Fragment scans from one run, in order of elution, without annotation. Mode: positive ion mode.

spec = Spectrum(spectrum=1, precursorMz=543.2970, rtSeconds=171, peaks=[(543.3015, 100), (133.0919, 39), (486.2451, 34), (496.7776, 31), (210.9598, 29), (254.9396, 29), (535.7939, 28), (243.1251, 26), (261.1227, 26), (322.0297, 26), (464.2142, 26), (177.1077, 25), (529.9269, 25), (541.7302, 25), (327.2221, 25), (484.2678, 25), (455.2399, 22), (456.9486, 22), (306.1335, 21), (380.8326, 21), (307.1233, 20), (507.4870, 20)])

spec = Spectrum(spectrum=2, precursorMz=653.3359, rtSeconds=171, peaks=[(653.3392, 100), (402.1311, 27), (588.3688, 26), (463.9698, 25), (143.0474, 24), (419.2399, 22), (228.0567, 21), (562.2244, 21), (532.9506, 20), (607.2053, 20), (651.3749, 20), (651.5322, 20), (499.1182, 19), (349.1098, 17), (499.1982, 17), (650.8770, 17), (348.1139, 16), (402.9018, 16), (415.2314, 16), (475.3481, 16), (563.2348, 16), (328.1985, 15)])

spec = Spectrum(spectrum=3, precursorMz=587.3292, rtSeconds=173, peaks=[(587.3302, 100), (582.2918, 54), (133.0289, 53), (111.0443, 49), (110.0733, 45), (561.9883, 44), (552.5727, 44), (584.3474, 41), (197.1080, 40), (263.1430, 38), (461.3026, 38), (365.8885, 37), (550.2872, 37), (419.1175, 35), (583.6469, 35), (410.2376, 34), (502.6682, 33), (178.1049, 32), (133.0863, 32), (145.0443, 32), (267.0479, 32), (502.9225, 32)])

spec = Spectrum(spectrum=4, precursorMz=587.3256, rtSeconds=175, peaks=[(222.8597, 100), (426.2456, 95), (508.2302, 93), (277.0899, 92), (583.6470, 92), (243.1028, 83), (526.9986, 81), (120.0759, 80), (293.1934, 80), (402.7379, 80), (568.2575, 80), (103.0375, 76), (349.1894, 76), (359.2038, 76), (535.7892, 76), (307.1058, 75), (133.0886, 73), (155.0684, 71), (261.0905, 71), (279.1611, 71), (583.7865, 71), (233.0642, 70)])

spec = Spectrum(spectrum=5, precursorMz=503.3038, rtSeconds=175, peaks=[(503.3036, 100), (177.1113, 46), (133.0882, 30), (488.8465, 28), (501.2501, 26), (221.1383, 23), (221.1663, 22), (219.0904, 21), (501.4818, 21), (417.7332, 19), (178.1208, 19), (138.8626, 18), (438.2035, 18), (482.2549, 18), (460.2772, 18), (183.1470, 17), (411.9688, 17), (501.2144, 17), (310.2037, 16), (184.1152, 16), (325.2053, 16), (371.2340, 16)])

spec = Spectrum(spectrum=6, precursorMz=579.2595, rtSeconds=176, peaks=[(267.1682, 100), (572.8449, 95), (129.0939, 89), (242.0674, 89), (247.0973, 87), (121.0856, 84), (506.4906, 84), (243.1307, 77), (393.6904, 75), (301.1877, 74), (481.4074, 74), (185.0996, 70), (295.1288, 70), (544.3226, 67), (429.1721, 66), (504.2937, 66), (287.1214, 64), (215.1489, 62), (327.0060, 62), (335.1469, 62), (337.1977, 62), (279.1377, 61)])

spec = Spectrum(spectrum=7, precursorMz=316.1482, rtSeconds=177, peaks=[(316.1487, 100), (159.0900, 37), (170.0671, 26), (132.0916, 26), (120.0793, 25), (250.1540, 25), (280.1295, 24), (280.8828, 24), (133.0863, 23), (260.0870, 23), (172.9368, 22), (183.0662, 22), (304.1343, 21), (153.0180, 19), (130.0681, 18), (273.1317, 17), (301.1530, 17), (86.9769, 17), (273.9810, 17), (314.1387, 16), (232.0928, 16), (191.0855, 15)])

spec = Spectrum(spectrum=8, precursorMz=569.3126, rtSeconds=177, peaks=[(569.3163, 100), (567.3108, 26), (566.2816, 22), (453.3943, 20), (474.2679, 17), (284.1915, 14), (298.6783, 12), (315.0671, 12), (273.1021, 11), (503.2260, 11), (561.2571, 11), (528.7224, 11), (561.9551, 11), (277.1295, 10), (503.1010, 10), (546.5444, 10), (357.2222, 10), (537.8549, 10), (343.0891, 10), (415.2677, 10), (439.0622, 9), (520.6121, 9)])

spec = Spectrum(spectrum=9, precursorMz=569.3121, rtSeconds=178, peaks=[(569.3159, 100), (567.2897, 26), (566.2853, 17), (567.7966, 8), (567.5455, 8), (351.1689, 8), (566.6592, 8), (567.3417, 8), (521.5842, 7), (276.1098, 7), (279.1143, 7), (227.0956, 7), (391.1787, 7), (528.5162, 7), (393.8324, 6), (552.2495, 6), (352.1655, 6), (261.0966, 6), (182.1597, 6), (562.3088, 6), (566.1382, 6), (476.8719, 5)])

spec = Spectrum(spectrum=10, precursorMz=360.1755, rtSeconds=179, peaks=[(360.1745, 100), (227.1727, 23), (131.0574, 13), (210.0731, 13), (199.1818, 12), (343.1848, 11), (166.0780, 10), (205.0380, 9), (330.0975, 9), (119.0291, 9), (163.0804, 9), (358.2648, 8), (245.1862, 8), (349.1950, 8), (136.0182, 8), (211.1071, 8), (137.0508, 8), (176.0813, 8), (228.1857, 8), (203.0791, 7), (253.1375, 6), (357.6698, 6)])

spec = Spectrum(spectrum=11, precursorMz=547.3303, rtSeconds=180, peaks=[(547.3325, 100), (545.2864, 35), (86.0512, 29), (545.8121, 23), (423.1154, 23), (545.1891, 22), (355.3772, 22), (392.0764, 21), (304.2033, 20), (324.1649, 20), (397.2362, 20), (459.2225, 20), (156.9500, 20), (309.1820, 20), (305.1726, 19), (328.2160, 19), (165.1378, 19), (504.2617, 19), (133.0840, 18), (177.1111, 18), (541.7849, 18), (160.0621, 18)])

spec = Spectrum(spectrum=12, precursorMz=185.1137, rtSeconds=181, peaks=[(185.1163, 100), (163.1160, 16), (123.0846, 14), (151.0767, 14), (131.0802, 13), (141.9591, 13), (149.0628, 4)])

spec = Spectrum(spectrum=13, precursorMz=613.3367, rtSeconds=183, peaks=[(613.3375, 100), (610.3088, 22), (611.3151, 17), (608.1616, 9), (399.1629, 9), (120.0824, 9), (330.0325, 8), (385.2573, 8), (594.3505, 8), (603.1752, 7), (119.0508, 7), (209.1539, 7), (494.1988, 7), (313.1658, 7), (416.1969, 7), (490.2776, 7), (607.3618, 7), (268.0830, 7), (378.2112, 7), (562.8046, 7), (330.1700, 6), (357.1808, 6)])

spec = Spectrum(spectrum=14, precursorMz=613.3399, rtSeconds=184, peaks=[(613.3391, 100), (610.3096, 12), (611.3132, 7), (449.1487, 5), (597.7805, 5), (140.9836, 5), (358.7921, 5), (595.1653, 5), (229.1546, 4), (537.6649, 4), (523.3033, 4), (432.1660, 4), (504.7177, 4), (611.8123, 4), (191.0852, 4), (593.5544, 4), (611.5375, 4), (324.9429, 4), (436.1388, 4), (295.1182, 4), (164.9154, 4), (449.7437, 4)])

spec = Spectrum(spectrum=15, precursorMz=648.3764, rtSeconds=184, peaks=[(648.3730, 100), (631.3511, 74), (632.3537, 51), (633.3754, 38), (646.0646, 34), (615.5406, 31), (602.2706, 30), (639.5464, 29), (644.2915, 28), (616.6522, 28), (568.7026, 27), (626.6663, 27), (349.1761, 25), (624.3566, 25), (138.0778, 25), (430.2194, 24), (544.2708, 24), (546.7670, 24), (103.0353, 23), (414.2619, 23), (627.7529, 23), (644.3319, 23)])

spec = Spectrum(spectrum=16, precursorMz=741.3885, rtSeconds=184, peaks=[(741.3828, 100), (714.3455, 14), (158.0865, 12), (694.4474, 11), (738.3046, 11), (737.3215, 11), (738.0891, 11), (494.2027, 10), (301.1285, 9), (649.1302, 9), (323.1765, 9), (453.2453, 9), (232.1289, 9), (233.1732, 9), (653.3713, 8), (738.6678, 8), (347.1113, 8), (654.3383, 8), (490.7752, 7), (739.7284, 7), (720.4494, 7), (735.3934, 7)])

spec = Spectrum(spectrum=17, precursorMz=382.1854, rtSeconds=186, peaks=[(382.1882, 100), (252.1314, 8), (311.1963, 8), (376.3360, 8), (184.9857, 8), (140.0682, 7), (329.1723, 7), (371.1800, 7), (167.0669, 7), (230.1229, 7), (122.0775, 6), (133.0884, 6), (380.1873, 6), (249.1223, 6), (248.1588, 6), (255.1490, 6), (329.2229, 6), (158.0941, 6), (203.0819, 6), (301.1701, 5), (376.1931, 5), (349.2283, 5)])

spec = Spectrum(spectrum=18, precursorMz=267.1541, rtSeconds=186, peaks=[(267.1561, 100), (265.1399, 26), (196.0753, 17), (246.0533, 15), (208.0413, 14), (242.1260, 14), (205.1919, 14), (235.0950, 14), (146.1128, 12), (258.7221, 12), (123.9915, 11), (184.1907, 11), (249.1475, 10), (242.3056, 10), (207.1351, 9), (265.1061, 8), (227.0865, 6), (228.0894, 6), (209.9432, 2)])

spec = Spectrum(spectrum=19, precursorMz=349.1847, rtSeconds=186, peaks=[(326.1487, 100), (318.1709, 61), (219.1196, 54), (288.2723, 54), (216.0341, 50), (252.1188, 48), (199.1445, 47), (133.0815, 46), (148.0220, 46), (230.1138, 46), (287.1481, 45), (347.1782, 45), (159.0867, 44), (200.1513, 44), (120.0799, 42), (325.9448, 42), (342.1751, 42), (347.2153, 41), (239.0789, 40), (303.1490, 40), (101.0350, 39), (160.1201, 37)])

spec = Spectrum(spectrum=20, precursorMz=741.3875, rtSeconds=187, peaks=[(741.3879, 100), (738.8904, 9), (734.7791, 7), (700.1243, 6), (218.1663, 5), (738.0089, 5), (482.0800, 5), (510.1881, 5), (603.0189, 5), (738.3622, 5), (422.1012, 5), (537.7348, 4), (739.4316, 4), (339.0825, 4), (401.1935, 4), (241.7577, 4), (527.1262, 4), (222.9042, 4), (345.8447, 4), (700.3245, 4), (737.3980, 4), (738.4361, 4)])

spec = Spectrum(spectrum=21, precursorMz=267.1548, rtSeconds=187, peaks=[(267.1563, 100), (265.1350, 35), (229.2151, 24), (219.1552, 20), (97.0656, 20), (173.0546, 20), (184.1017, 19), (244.8342, 19), (158.0067, 19), (249.1508, 19), (242.1447, 18), (205.0808, 17), (228.7634, 17), (265.1031, 16), (204.2210, 15), (156.2030, 14), (225.1085, 14), (120.9083, 13), (207.9381, 12), (209.8943, 5)])

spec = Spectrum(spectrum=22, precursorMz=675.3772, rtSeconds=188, peaks=[(675.3779, 100), (281.1799, 19), (525.3185, 19), (623.8256, 17), (543.1717, 16), (587.3379, 15), (672.9818, 14), (177.1153, 14), (210.1338, 14), (251.0867, 14), (393.2232, 13), (584.1327, 13), (593.2644, 13), (619.3002, 13), (656.0715, 13), (599.3494, 12), (653.3266, 12), (571.7928, 12), (249.1132, 12), (627.0759, 12), (544.9451, 11), (655.6382, 11)])

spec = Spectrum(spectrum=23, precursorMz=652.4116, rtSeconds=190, peaks=[(652.4164, 100), (650.3613, 60), (644.8429, 59), (604.8138, 55), (616.0104, 55), (385.6832, 50), (351.2249, 48), (556.2840, 48), (240.1357, 46), (537.8408, 46), (181.0681, 45), (529.5096, 45), (636.7014, 43), (241.0681, 41), (296.1279, 41), (543.1852, 41), (642.3688, 41), (371.2338, 40), (584.0457, 40), (649.9576, 40), (176.9777, 38), (590.2864, 38)])

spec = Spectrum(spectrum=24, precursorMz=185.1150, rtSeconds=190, peaks=[(185.1172, 100), (163.1170, 26), (143.9986, 24), (158.9939, 23), (125.9806, 21), (169.0485, 21), (145.1114, 20), (95.0893, 16), (99.8581, 8), (141.9591, 6)])

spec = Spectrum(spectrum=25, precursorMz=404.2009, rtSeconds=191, peaks=[(404.2020, 100), (185.1150, 8), (241.0710, 8), (367.0043, 6), (401.6835, 6), (208.0958, 5), (235.0888, 5), (348.1318, 5), (372.7997, 5), (147.1129, 5), (393.7136, 5), (177.1126, 4), (377.1510, 4), (388.2120, 4), (193.9351, 4), (220.9086, 4), (178.1126, 4), (229.1637, 4), (349.6933, 4), (331.1794, 4), (261.1286, 4), (375.1283, 4)])

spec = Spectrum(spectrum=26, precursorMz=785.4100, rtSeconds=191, peaks=[(785.4109, 100), (517.4238, 10), (418.1192, 10), (495.3626, 10), (526.8470, 10), (564.7037, 10), (782.9604, 9), (140.1082, 9), (475.5468, 9), (660.1756, 9), (675.8598, 8), (677.3508, 8), (575.2809, 8), (686.3260, 8), (208.0757, 8), (744.1251, 8), (384.0078, 8), (746.2222, 8), (781.4853, 8), (510.2549, 7), (759.8600, 7), (204.0672, 7)])

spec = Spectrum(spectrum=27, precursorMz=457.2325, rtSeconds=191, peaks=[(457.2324, 100), (241.0683, 46), (446.2472, 28), (243.1241, 19), (445.0498, 19), (341.8585, 18), (260.1325, 18), (262.1395, 16), (455.2406, 16), (272.1487, 16), (454.7387, 15), (219.1254, 15), (239.1188, 15), (296.1380, 15), (210.1219, 15), (233.0699, 14), (242.0732, 14), (455.2124, 14), (191.1375, 14), (361.7047, 14), (388.1061, 13), (245.0894, 13)])

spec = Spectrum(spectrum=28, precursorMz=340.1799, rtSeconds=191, peaks=[(340.1776, 100), (281.1327, 28), (338.6571, 22), (333.7014, 22), (131.0869, 21), (221.0565, 21), (153.8462, 20), (237.0244, 19), (338.1628, 19), (236.1672, 19), (177.1180, 18), (241.0679, 18), (338.1042, 16), (241.1451, 16), (243.1241, 16), (112.9631, 15), (323.2267, 15), (235.1284, 14), (279.1573, 14), (338.2072, 13), (299.1941, 12), (119.8599, 11)])

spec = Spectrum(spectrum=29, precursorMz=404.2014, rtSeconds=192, peaks=[(404.1989, 100), (393.2204, 6), (313.1304, 5), (215.0903, 4), (266.1669, 4), (349.8759, 4), (223.1240, 4), (155.0707, 4), (210.1163, 4), (393.7139, 4), (401.1956, 4), (349.1801, 4), (274.1422, 4), (133.0885, 3), (307.0636, 3), (352.1244, 3), (134.0822, 3), (178.0835, 3), (271.1680, 3), (149.0311, 3), (361.9737, 3), (189.0357, 3)])

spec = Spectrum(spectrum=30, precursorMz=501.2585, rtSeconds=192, peaks=[(501.2535, 100), (479.0431, 14), (353.1484, 13), (489.4933, 13), (498.2776, 12), (253.1248, 11), (200.0978, 10), (393.7060, 10), (471.8781, 10), (133.0885, 9), (213.1013, 9), (318.6594, 9), (315.1729, 9), (312.0958, 9), (467.7151, 9), (305.1484, 9), (191.0111, 9), (285.1248, 9), (443.7620, 9), (221.1395, 8), (467.2159, 8), (390.1715, 8)])

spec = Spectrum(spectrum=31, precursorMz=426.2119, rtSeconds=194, peaks=[(426.2152, 100), (241.0650, 11), (115.0757, 8), (384.0276, 8), (252.1285, 7), (415.4054, 7), (366.2044, 7), (419.9163, 7), (111.0674, 6), (245.1083, 6), (274.1357, 6), (424.1973, 6), (290.9550, 6), (419.7042, 5), (415.2229, 5), (153.0869, 5), (210.1135, 5), (327.1894, 5), (313.2079, 5), (259.1226, 4), (177.1101, 4), (423.2100, 4)])

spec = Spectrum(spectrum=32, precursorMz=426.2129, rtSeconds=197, peaks=[(426.2131, 100), (263.1462, 5), (415.2173, 5), (177.1182, 5), (247.0692, 5), (318.6631, 5), (397.3478, 5), (401.1721, 5), (265.1679, 5), (392.1912, 5), (413.6793, 5), (419.2275, 4), (307.1650, 4), (297.1462, 4), (355.8881, 4), (415.7221, 4), (393.1299, 4), (157.1273, 4), (347.1526, 4), (240.1543, 4), (424.1934, 4), (265.1420, 4)])

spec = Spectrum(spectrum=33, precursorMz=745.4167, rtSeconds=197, peaks=[(745.4169, 100), (713.6765, 12), (662.6795, 10), (740.7095, 9), (366.2122, 9), (329.0932, 8), (742.0535, 8), (742.2846, 8), (164.9207, 8), (484.2062, 7), (603.7964, 7), (231.1114, 7), (461.1829, 7), (678.3362, 7), (704.9356, 7), (715.0276, 7), (741.3597, 7), (742.3806, 7), (510.2017, 7), (739.2424, 7), (549.0273, 6), (161.0105, 6)])

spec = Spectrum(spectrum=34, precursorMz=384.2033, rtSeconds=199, peaks=[(384.2029, 100), (382.6919, 54), (382.1936, 43), (221.1390, 33), (382.2633, 27), (173.0888, 27), (104.0563, 22), (177.1123, 22), (347.1639, 21), (350.1631, 21), (364.1510, 21), (375.7538, 21), (167.0671, 21), (205.9027, 20), (381.1939, 20), (212.7734, 20), (239.1439, 19), (361.6561, 19), (381.6876, 19), (365.2000, 19), (110.8410, 18), (120.0869, 18)])

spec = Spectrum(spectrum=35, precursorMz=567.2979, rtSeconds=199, peaks=[(567.2975, 100), (565.2854, 17), (565.7837, 12), (556.3096, 11), (371.2381, 10), (541.1421, 9), (340.2051, 8), (378.1844, 8), (564.2945, 8), (139.0386, 7), (564.7965, 7), (519.2963, 7), (223.1243, 7), (426.2170, 7), (556.8361, 6), (305.1558, 6), (512.8308, 6), (199.0886, 6), (404.2373, 6), (265.1616, 6), (268.1321, 6), (393.2130, 6)])

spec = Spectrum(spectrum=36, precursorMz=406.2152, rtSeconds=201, peaks=[(406.2147, 100), (404.1963, 65), (404.7007, 28), (254.1432, 13), (298.1555, 11), (227.1106, 11), (179.1102, 10), (393.2283, 10), (311.0279, 10), (278.9480, 9), (194.1210, 9), (245.1083, 9), (281.1763, 9), (331.1723, 8), (133.0816, 7), (395.4416, 7), (99.0463, 7), (295.1389, 6)])

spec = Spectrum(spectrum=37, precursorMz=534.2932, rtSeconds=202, peaks=[(534.2997, 100), (490.7755, 44), (331.1832, 40), (509.4463, 35), (261.1420, 34), (488.9430, 31), (530.7421, 31), (393.2083, 30), (527.3224, 30), (474.1809, 29), (75.9235, 29), (509.7294, 29), (109.0669, 28), (188.0982, 28), (352.1841, 28), (518.6110, 28), (531.2899, 27), (478.8862, 27), (361.1638, 26), (531.9992, 26), (111.0464, 26), (120.0845, 26)])

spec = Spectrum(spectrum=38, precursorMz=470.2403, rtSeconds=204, peaks=[(470.2396, 100), (442.0488, 6), (249.8234, 5), (235.0889, 5), (340.6826, 5), (432.1911, 5), (460.2744, 5), (416.2333, 5), (221.1324, 5), (296.1346, 5), (411.4475, 5), (208.0959, 5), (459.7476, 5), (265.1354, 4), (415.2512, 4), (438.1991, 4), (468.2620, 4), (219.1934, 4), (256.9581, 4), (210.1105, 4), (282.1483, 4), (137.0671, 4)])

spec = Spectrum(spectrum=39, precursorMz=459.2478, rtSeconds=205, peaks=[(274.1358, 100), (230.1187, 95), (349.1857, 73), (144.0774, 69), (296.1518, 69), (415.8881, 67), (181.0519, 66), (110.9184, 61), (457.3480, 59), (428.5246, 58), (376.2009, 55), (124.9886, 54), (340.1863, 53), (210.1132, 52), (424.8286, 51), (457.5593, 51), (331.6795, 50), (456.2292, 50), (188.0982, 49), (168.8725, 48), (233.0700, 48), (375.2075, 48)])

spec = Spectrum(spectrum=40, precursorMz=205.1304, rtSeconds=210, peaks=[(205.1299, 100), (178.1216, 17), (183.9855, 16), (144.0727, 16), (134.9988, 15), (125.9875, 14), (196.1255, 11)])

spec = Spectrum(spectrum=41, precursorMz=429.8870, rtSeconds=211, peaks=[(429.8873, 100), (427.8678, 28), (428.2137, 25), (427.8945, 17), (283.1521, 9), (427.2484, 9), (327.2110, 9), (426.2904, 9), (249.1632, 9), (428.2409, 8), (145.0202, 8), (347.1709, 8), (133.0874, 8), (427.9398, 8), (113.0626, 8), (407.1311, 8), (301.1667, 8), (144.0846, 7), (265.1321, 7), (132.1579, 7), (281.1830, 7), (252.1283, 7)])

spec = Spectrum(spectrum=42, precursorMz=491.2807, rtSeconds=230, peaks=[(491.2858, 100), (356.1132, 23), (309.1528, 22), (489.2732, 22), (285.1349, 21), (160.0874, 20), (268.2687, 20), (288.9351, 20), (488.3095, 19), (488.9254, 18), (192.9166, 18), (307.1299, 18), (402.2025, 18), (409.2704, 18), (221.1099, 17), (267.0346, 17), (313.2185, 16), (369.8698, 16), (301.1702, 16), (260.1809, 15), (306.0948, 14), (470.3315, 14)])

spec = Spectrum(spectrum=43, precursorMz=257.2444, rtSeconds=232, peaks=[(257.2444, 100), (135.1168, 43), (215.2102, 42), (195.1846, 39), (211.1882, 39), (255.1620, 38), (167.1391, 31), (197.0269, 31), (198.0424, 31), (216.9275, 31), (220.2209, 31), (139.1183, 31), (157.1223, 31), (219.2171, 30), (77.0358, 29), (111.1115, 27)])

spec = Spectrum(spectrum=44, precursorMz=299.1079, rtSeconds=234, peaks=[(299.1107, 100), (297.1826, 11), (184.0935, 11), (257.2503, 10), (164.9258, 8), (255.1714, 8), (297.1512, 8), (221.2372, 8), (211.0572, 7), (197.1386, 7), (225.0696, 7), (261.0195, 7), (297.2433, 7), (282.1624, 6), (227.0896, 6), (240.2344, 6), (105.0738, 6), (277.8521, 6), (109.1023, 6), (258.2469, 6), (250.9478, 5), (275.2473, 5)])

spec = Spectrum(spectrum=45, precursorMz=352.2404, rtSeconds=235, peaks=[(350.2595, 100), (166.9820, 83), (213.1071, 83), (281.1863, 78), (283.1488, 76), (241.0719, 74), (251.1181, 71), (137.0251, 69), (350.2042, 69), (177.1870, 67), (239.1375, 66), (319.1890, 66), (236.1613, 64), (327.1606, 60), (241.1422, 59), (121.0790, 57), (295.1902, 57), (192.9000, 55), (277.2026, 52), (229.1006, 48), (311.1894, 34), (311.1402, 24)])

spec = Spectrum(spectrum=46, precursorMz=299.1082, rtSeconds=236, peaks=[(299.1085, 100), (258.2581, 17), (297.1678, 16), (297.1582, 14), (257.2388, 13), (133.0976, 12), (207.1323, 12), (193.1737, 11), (139.1534, 11), (239.2513, 11), (258.0951, 11), (271.0828, 10), (253.9360, 10), (155.1004, 10), (218.0809, 10), (280.2359, 10), (111.1135, 9), (282.1616, 9), (288.1845, 9), (147.1130, 9), (183.8020, 9), (211.0492, 8)])

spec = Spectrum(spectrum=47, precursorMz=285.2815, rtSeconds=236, peaks=[(283.1540, 100), (283.2577, 33), (199.0883, 30), (243.2395, 30), (245.0459, 30), (263.1653, 30), (100.9690, 28), (266.1799, 28), (123.0779, 27), (275.7758, 26), (217.0856, 25), (283.0952, 24), (195.0427, 24), (117.0914, 22), (114.9945, 21), (270.2053, 21), (251.1748, 19), (223.1061, 18), (257.2644, 18), (259.0456, 16), (267.8320, 14), (91.0515, 12)])

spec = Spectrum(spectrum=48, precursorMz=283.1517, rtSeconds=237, peaks=[(283.1523, 100), (138.0686, 21), (111.1177, 18), (241.9279, 16), (97.0656, 15), (137.1277, 15), (234.8968, 15), (251.1402, 15), (281.1494, 15), (187.1714, 14), (244.2460, 14), (263.1558, 14), (207.1725, 14), (247.2412, 14), (179.0997, 13), (183.9694, 13), (211.1794, 13), (217.0887, 13), (263.2397, 13), (144.8118, 13), (185.1293, 12), (243.2357, 12)])

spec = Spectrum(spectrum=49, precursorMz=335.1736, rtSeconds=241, peaks=[(335.1765, 100), (225.1077, 60), (135.0542, 50), (202.9769, 47), (203.2294, 46), (333.1956, 40), (293.0840, 36), (279.1474, 36), (249.1098, 33), (333.2019, 31), (135.0033, 29), (279.1175, 29), (333.1651, 27), (275.1284, 24), (316.0285, 22), (287.1920, 15), (247.9488, 9)])

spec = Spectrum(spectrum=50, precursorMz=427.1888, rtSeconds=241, peaks=[(425.2214, 100), (348.2360, 53), (122.0577, 45), (405.4100, 43), (178.0569, 42), (288.1946, 42), (141.0050, 41), (247.1034, 39), (368.2142, 39), (287.1684, 39), (239.0881, 36), (410.2614, 36), (125.0665, 35), (262.0912, 35), (183.0580, 34), (241.1390, 34), (401.1761, 32), (153.0474, 31), (218.1544, 31), (244.8528, 31), (293.1726, 31), (315.2047, 29)])

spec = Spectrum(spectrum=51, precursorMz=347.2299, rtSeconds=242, peaks=[(347.2317, 100), (287.1112, 40), (209.1251, 39), (234.8511, 39), (345.1884, 37), (255.0570, 30), (303.2359, 28), (175.1160, 26), (292.2228, 26), (328.2271, 26), (301.2118, 25), (310.2457, 19), (300.8734, 16)])

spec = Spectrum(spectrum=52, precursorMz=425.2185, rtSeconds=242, peaks=[(425.2163, 100), (109.0296, 53), (423.1965, 51), (423.2231, 50), (362.1746, 41), (349.1877, 39), (288.9149, 38), (387.2523, 30), (286.1644, 28), (135.1214, 27), (175.1239, 27), (250.1101, 27), (372.1971, 27), (331.2087, 26), (391.2536, 26), (423.4803, 25), (386.1525, 23), (277.1427, 22), (411.2741, 22), (173.1227, 19), (241.0589, 19), (410.3060, 17)])

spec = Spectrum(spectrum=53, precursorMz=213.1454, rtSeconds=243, peaks=[(213.1457, 100), (135.1168, 24), (188.0219, 24), (137.0881, 22), (135.0844, 21), (175.1477, 19), (125.1312, 19), (148.0415, 18), (99.0562, 18), (136.1204, 17)])

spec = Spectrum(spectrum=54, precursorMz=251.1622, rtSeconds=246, peaks=[(251.1606, 100), (147.1132, 28), (244.0441, 26), (235.2052, 24), (249.0788, 22), (220.0313, 22), (224.9445, 21), (175.1452, 20), (249.1370, 19), (233.1707, 19), (135.1215, 16), (211.0929, 11)])

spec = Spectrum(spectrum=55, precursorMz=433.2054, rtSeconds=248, peaks=[(433.2046, 100), (311.2289, 51), (293.2126, 42), (430.2239, 37), (111.0470, 33), (243.1274, 31), (420.9773, 30), (188.0956, 30), (261.1192, 29), (327.1642, 28), (310.3052, 27), (397.2365, 27), (173.0807, 25), (312.2198, 25), (431.2896, 25), (155.1002, 25), (220.1078, 25), (414.2946, 25), (395.1765, 24), (313.0248, 23), (431.2607, 23), (413.0802, 23)])

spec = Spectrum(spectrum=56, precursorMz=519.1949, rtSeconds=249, peaks=[(519.1923, 100), (516.5822, 30), (387.1109, 29), (475.1259, 26), (394.2193, 24), (166.0855, 22), (171.7921, 21), (475.2214, 20), (476.1981, 19), (279.1473, 19), (307.1576, 19), (470.8321, 19), (502.3819, 19), (286.2685, 18), (458.1356, 18), (503.3013, 18), (293.1487, 17), (335.1172, 17), (479.1038, 17), (516.2158, 17), (517.3016, 17), (387.1638, 16)])

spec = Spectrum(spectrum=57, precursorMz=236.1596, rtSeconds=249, peaks=[(104.9636, 100), (231.0869, 86), (179.1021, 84), (154.9021, 80), (216.0692, 79), (104.0216, 75), (105.0329, 70), (95.1145, 64), (143.8887, 61)])

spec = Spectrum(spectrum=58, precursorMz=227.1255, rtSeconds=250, peaks=[(227.1256, 100), (210.1539, 7), (143.9652, 7), (209.1165, 7), (131.0961, 6), (139.1209, 6), (116.8676, 6), (167.9196, 6), (224.8995, 5), (109.1044, 5), (186.9509, 5), (182.9665, 5), (153.1312, 5), (184.2070, 5), (126.0277, 4), (215.0583, 4), (169.0667, 4), (179.1263, 4), (99.9775, 3), (209.1740, 3), (217.8841, 2)])

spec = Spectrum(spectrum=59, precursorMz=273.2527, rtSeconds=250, peaks=[(212.2036, 100), (243.1585, 25), (236.9511, 21), (214.1020, 20), (83.8791, 19), (255.1555, 19), (213.2002, 18), (227.2186, 18), (121.1039, 16), (181.8429, 15), (235.0707, 14), (226.2177, 13), (256.1420, 11), (216.1015, 11), (271.2566, 5)])

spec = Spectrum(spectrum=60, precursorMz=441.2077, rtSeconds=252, peaks=[(441.2072, 100), (151.0349, 13), (253.0961, 12), (291.2128, 12), (197.1636, 11), (237.1102, 11), (243.1272, 11), (423.3119, 11), (257.9670, 11), (426.3270, 11), (288.9146, 10), (268.1218, 10), (310.7293, 9), (367.1530, 9), (425.2961, 9), (438.2903, 9), (231.7459, 9), (339.3129, 8), (363.8958, 8), (433.5075, 8), (230.0774, 7), (172.8711, 7)])

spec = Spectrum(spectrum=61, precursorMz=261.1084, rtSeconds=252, peaks=[(261.1107, 100), (180.1397, 36), (223.2130, 31), (143.9961, 28), (222.0904, 27), (237.8708, 27), (156.9873, 27), (259.1992, 27), (259.1287, 26), (140.9907, 22), (168.9241, 22), (221.9570, 21), (245.0706, 18), (243.1675, 15), (241.1760, 8)])

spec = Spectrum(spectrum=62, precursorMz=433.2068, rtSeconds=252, peaks=[(433.2018, 100), (245.1396, 41), (227.1307, 27), (213.1145, 23), (155.0705, 22), (309.0650, 22), (423.2054, 22), (105.0757, 22), (113.0625, 21), (217.1046, 21), (111.0442, 20), (127.0755, 20), (389.2243, 20), (196.1643, 19), (408.9278, 19), (125.0731, 19), (362.9131, 19), (415.2365, 19), (203.0704, 18), (102.1000, 18), (311.2347, 18), (395.1919, 18)])

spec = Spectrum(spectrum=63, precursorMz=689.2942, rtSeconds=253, peaks=[(583.9775, 100), (650.2510, 95), (300.2034, 91), (543.2447, 89), (217.1030, 86), (110.0710, 81), (478.5721, 81), (309.1034, 79), (373.2069, 79), (494.8928, 79), (390.1592, 77), (226.0856, 74), (337.0581, 74), (393.2554, 74), (221.1096, 72), (251.1366, 72), (149.1014, 67), (635.5508, 63), (588.6232, 61), (414.1441, 58), (561.2654, 58), (443.1997, 54)])

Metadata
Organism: Homo sapiens
Acquired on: maXis
Preparation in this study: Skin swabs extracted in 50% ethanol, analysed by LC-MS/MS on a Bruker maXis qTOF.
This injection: material: facial skin swab; time: day 7
Title: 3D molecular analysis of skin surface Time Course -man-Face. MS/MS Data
